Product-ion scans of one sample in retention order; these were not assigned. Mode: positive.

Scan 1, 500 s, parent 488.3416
178.8835:841 235.2095:683 251.1338:767 347.0222:483 415.2940:851 416.8790:357 424.0477:904 429.2197:463 473.3167:767 485.1349:441 485.3390:999 486.3480:694

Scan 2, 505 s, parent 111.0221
100.0139:999

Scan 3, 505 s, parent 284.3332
97.0664:300 141.1126:137 219.9968:265 250.0153:89 256.8946:89 266.0504:291 268.2464:140 281.8943:184 284.3306:999

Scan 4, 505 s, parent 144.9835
102.0647:491 121.9670:999 123.2654:49 144.9806:528

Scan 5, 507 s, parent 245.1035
184.8838:201 245.1004:999

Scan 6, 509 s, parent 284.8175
116.9735:450 117.9576:341 137.0585:317 185.1073:566 185.8593:280 209.1175:511 219.0603:554 233.8960:445 239.1563:481 240.9116:67 247.7836:122 254.8238:408 279.9120:999 283.2764:390

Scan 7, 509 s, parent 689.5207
157.1226:244 190.9068:277 225.0723:219 228.0669:190 303.8219:345 311.1421:385 484.7693:219 545.7989:223 561.7488:266 580.7475:208 627.7558:226 632.7034:183 687.1168:259 687.3591:270 687.4932:503 687.5360:464 687.5756:251 689.5131:999

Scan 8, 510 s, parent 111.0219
101.0105:999 109.0184:310

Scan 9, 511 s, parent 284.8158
200.9380:175 240.9164:999 243.1566:627 282.8380:350 283.1141:438 283.1765:445 284.8133:430

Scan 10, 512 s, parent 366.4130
184.8893:98 234.0806:124 298.8748:65 302.8841:88 303.8855:88 305.2345:138 332.3240:37 366.4091:999

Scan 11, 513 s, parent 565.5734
281.2946:131 282.2773:463 283.2804:134 288.0119:181 299.3145:144 300.3156:118 310.3090:527 310.3684:211 311.3161:420 312.2993:153 327.3373:416 328.3397:129 404.3291:134 498.7971:230 506.8856:157 515.3151:121 549.2416:136 565.5757:999

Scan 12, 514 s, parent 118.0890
118.0864:999

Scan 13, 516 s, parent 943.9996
123.0415:70 315.0805:85 328.2974:119 394.2028:51 425.2564:61 620.3952:51 716.5226:59 726.6367:49 776.6603:54 845.5765:62 886.5676:69 896.1163:72 923.6592:93 927.0452:83 940.8919:74 941.1360:122 941.3421:62 943.9912:999

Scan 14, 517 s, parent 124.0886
123.0937:137 124.0397:55 124.0632:14 124.0876:999 124.1218:15

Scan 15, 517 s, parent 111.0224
99.5120:413 102.4666:53 108.5173:999

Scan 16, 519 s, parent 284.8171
218.9161:954 218.9701:897 222.7591:227 222.8756:885 240.9213:874 243.8745:965 244.0349:942 256.9503:579 257.1068:465 258.0895:999 261.8947:511 262.8870:601 263.8960:659 279.9035:590 281.8963:624 283.1154:624 283.1483:681 283.2060:704

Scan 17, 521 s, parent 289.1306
101.0710:529 213.0149:914 227.1274:722 241.9165:674 261.9082:746 287.1163:963 287.1437:999

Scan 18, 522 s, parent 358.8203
162.9034:524 280.8985:341 338.8733:999 339.8540:530 340.8580:749 357.1631:463 357.2010:359 357.2322:329 357.2707:244

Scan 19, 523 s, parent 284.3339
89.0861:98 102.8628:32 216.1673:31 218.9423:121 236.9232:81 240.9216:77 261.9219:99 279.9028:108 284.3329:999

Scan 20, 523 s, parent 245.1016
176.9321:191 222.0060:137 245.0979:999

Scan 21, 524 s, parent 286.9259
82.9446:320 158.8333:87 192.8747:294 203.1118:450 206.1260:368 218.9233:311 220.9448:285 240.9173:342 258.8868:246 285.3347:999

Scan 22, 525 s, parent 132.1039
86.0976:999 91.0077:314 98.9644:379 132.1040:613

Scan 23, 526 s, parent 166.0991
124.0928:999 125.0736:367

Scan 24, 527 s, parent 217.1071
159.0763:126 217.1054:999

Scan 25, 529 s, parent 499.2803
226.9515:64 260.9500:90 284.8122:114 302.8185:90 312.9926:117 322.8566:117 323.8648:60 443.7611:72 460.8136:110 462.7708:45 496.3354:85 499.2763:999

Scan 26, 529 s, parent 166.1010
84.0449:215 124.1112:288 138.0817:175 150.0151:50 166.0988:999

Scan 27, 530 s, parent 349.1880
263.1393:136 329.2154:44 349.1831:999

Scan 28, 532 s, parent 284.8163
131.9782:353 161.0679:537 170.0300:632 194.8695:462 212.1003:686 216.9238:999 240.9209:856 251.9076:435 258.9209:442 268.1140:170 279.9011:319 280.9041:496 283.1723:761

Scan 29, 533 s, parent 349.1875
292.0286:500 332.9595:930 347.1951:999

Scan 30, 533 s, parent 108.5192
108.0541:806 108.0820:999

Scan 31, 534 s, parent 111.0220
100.0086:999

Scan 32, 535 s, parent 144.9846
85.0397:177 103.9558:174 106.1058:38 121.9676:999 131.9606:191

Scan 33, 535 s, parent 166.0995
83.0612:198 120.0815:172 125.0802:99 126.0875:166 137.1135:153 148.0870:240 149.0681:179 166.0976:999

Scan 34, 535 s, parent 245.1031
107.9694:305 124.0851:257 172.0733:268 175.9545:378 189.1194:341 198.9550:242 217.0789:353 226.9444:209 245.0994:999

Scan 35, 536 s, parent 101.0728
100.0760:119 101.0724:999 101.1109:109

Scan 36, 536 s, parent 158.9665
90.9772:999

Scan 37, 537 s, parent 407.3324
264.1534:112 266.1100:149 291.1995:161 407.3342:999

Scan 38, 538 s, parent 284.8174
121.0720:378 216.9210:999 217.0829:603 217.1046:720 222.9075:666 240.9155:747 259.2404:639

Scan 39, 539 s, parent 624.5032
182.0817:143 193.1271:134 266.2114:130 286.2201:74 300.8968:101 308.2258:283 331.0017:181 371.7947:107 402.3409:104 444.8366:146 446.7725:68 494.8165:71 513.7533:51 558.7256:116 559.5120:78 560.8168:76 622.0466:91 624.4990:999

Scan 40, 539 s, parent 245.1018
135.9769:113 179.9783:76 201.1359:140 245.0996:999

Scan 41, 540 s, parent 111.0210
110.0615:167 110.0740:169 111.0666:439 111.0915:999

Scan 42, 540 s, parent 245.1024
119.0582:243 148.0841:206 158.9551:294 177.0615:310 219.1436:257 227.0812:233 245.0986:999

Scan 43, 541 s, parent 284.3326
90.9766:330 148.9632:257 163.0685:123 216.1216:168 216.9166:132 222.9295:160 240.2727:168 240.9187:270 241.2380:145 243.8805:145 245.1554:140 261.8911:82 284.3295:999

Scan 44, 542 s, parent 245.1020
178.9032:999

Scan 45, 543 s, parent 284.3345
80.9487:855 102.9977:169 200.1155:864 233.9031:796 240.9192:999 243.8856:931 244.9821:898 282.2766:635

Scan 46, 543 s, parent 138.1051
116.5196:212 116.9696:150 138.1030:999

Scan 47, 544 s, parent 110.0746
77.9977:235 99.5110:429 100.6819:66 108.5168:283 110.0733:999

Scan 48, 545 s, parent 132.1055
86.1034:821 115.9665:593 121.0249:999 125.8604:169 132.1031:745

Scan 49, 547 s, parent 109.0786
91.5048:275 109.0782:999

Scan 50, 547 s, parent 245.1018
106.9529:253 124.0860:223 149.9642:30 245.1031:999

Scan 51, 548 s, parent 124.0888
83.0619:20 106.9017:8 124.0878:999

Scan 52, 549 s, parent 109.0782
109.0778:999

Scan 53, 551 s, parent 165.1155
121.0875:540 124.0851:999 125.0797:560 138.0789:635 148.0815:236

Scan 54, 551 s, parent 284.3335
158.9606:246 214.9396:230 216.9211:273 222.9102:262 238.8817:183 240.9192:403 251.9068:212 265.8839:156 279.9059:122 282.2773:281 282.3284:230 284.3346:999

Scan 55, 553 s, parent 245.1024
124.0832:78 206.1213:243 245.1030:999

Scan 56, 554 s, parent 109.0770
106.7606:37 109.0755:999

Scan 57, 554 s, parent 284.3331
80.9485:186 89.0630:153 149.1880:17 176.8706:115 216.9229:120 217.2310:21 222.9091:123 240.9173:82 266.2426:61 282.2818:98 284.3339:999

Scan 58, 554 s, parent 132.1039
99.5123:999 102.5567:48 118.9647:344 132.1018:807

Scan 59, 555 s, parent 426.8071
90.9817:791 135.0084:259 190.9618:93 222.1876:274 223.0991:96 258.8952:328 298.9375:428 309.7146:42 314.8111:366 338.8670:231 357.2108:228 360.8535:999 361.8408:228 378.8621:559

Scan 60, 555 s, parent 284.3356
80.9532:133 133.0862:32 177.1167:125 216.9208:111 228.8765:56 233.8949:123 234.9307:27 240.9223:346 284.3326:999

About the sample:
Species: Homo sapiens
Instrument: maXis
Preparation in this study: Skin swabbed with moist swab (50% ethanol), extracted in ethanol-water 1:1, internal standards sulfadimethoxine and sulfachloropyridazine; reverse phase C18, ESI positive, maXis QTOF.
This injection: method: C18 reverse phase, ESI positive, maXis; extract: ethanol-water 1:1; clinical group: healthy; material: facial skin swab
Data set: Shiseido skin samples
Tags: skin, beauty products
